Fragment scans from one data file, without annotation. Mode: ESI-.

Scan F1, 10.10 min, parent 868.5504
m/e,Relative intensity
307.264,100
283.264,35
770.571,26
96.970,19
281.248,5
152.996,5
78.959,4
339.327,4
279.232,4
140.011,3
781.582,3
469.962,3
311.295,3
308.266,3
515.185,3
365.348,3
309.279,3
253.216,3
337.310,2
451.233,2
407.019,2
85.947,2

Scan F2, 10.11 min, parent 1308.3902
m/e,Relative intensity
305.248,100
1094.430,86
318.877,79
752.569,73
96.970,62
449.287,59
1038.350,58
179.037,58
567.638,54
364.706,52
210.135,51
91.935,51

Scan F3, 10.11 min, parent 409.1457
m/e,Relative intensity
311.169,100
131.929,4
87.350,3
240.497,3
80.267,3
333.025,3
80.683,3
50.534,3
86.454,3
55.153,3
62.650,3
53.793,3

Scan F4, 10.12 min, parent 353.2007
m/e,Relative intensity
353.201,100
96.970,11
198.918,8
96.960,7
216.928,6
194.777,5
209.163,4
285.065,4

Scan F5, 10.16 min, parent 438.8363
m/e,Relative intensity
96.970,100
300.866,37
78.959,26
270.117,19
76.942,16
285.065,15
371.248,15
61.074,14
54.903,13
58.951,13

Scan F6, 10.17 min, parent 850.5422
m/e,Relative intensity
305.249,100
752.565,27
464.316,13
446.303,3
306.253,2

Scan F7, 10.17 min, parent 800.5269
m/e,Relative intensity
255.233,100
702.548,19
464.314,7
78.959,3
96.969,2
446.304,2

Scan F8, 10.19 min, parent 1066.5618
m/e,Relative intensity
96.970,100
78.959,36
194.946,34
176.936,16
535.003,9
576.806,9
367.979,9
255.973,9
571.131,9
75.995,8
114.867,8
121.096,8

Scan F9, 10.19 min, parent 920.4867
m/e,Relative intensity
255.234,100
96.970,31
702.549,25
198.918,10
78.959,9
822.507,9
281.249,8
867.535,7
216.930,6
578.837,6
541.501,5
152.996,5
152.097,5
297.211,4
377.396,4
169.082,4
186.097,4

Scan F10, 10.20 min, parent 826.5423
m/e,Relative intensity
281.249,100
309.280,66
728.565,33
255.233,7
464.312,5
78.959,5
96.970,4
310.284,4
763.219,4

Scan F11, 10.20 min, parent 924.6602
m/e,Relative intensity
96.970,100
78.959,35

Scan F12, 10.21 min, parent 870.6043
m/e,Relative intensity
96.970,100
78.959,31
460.816,7
796.426,6
305.723,5
551.506,5
345.913,5
429.002,5
300.929,5
193.826,5
499.777,5
62.892,4
63.095,4

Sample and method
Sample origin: Homo sapiens
Mass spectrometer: Thermo Q Exactive Orbitrap
Preparation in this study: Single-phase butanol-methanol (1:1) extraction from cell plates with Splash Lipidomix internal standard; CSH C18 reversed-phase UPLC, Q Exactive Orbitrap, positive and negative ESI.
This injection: strain: LNCaP AI; method: negative polarity, reversed-phase C18; extract: butanol-methanol (1:1); material: LNCaP AI cells; chromatography: Reversed phase; Acquity CSH C18 (100 x 2.1mm, 1.7um)
Project: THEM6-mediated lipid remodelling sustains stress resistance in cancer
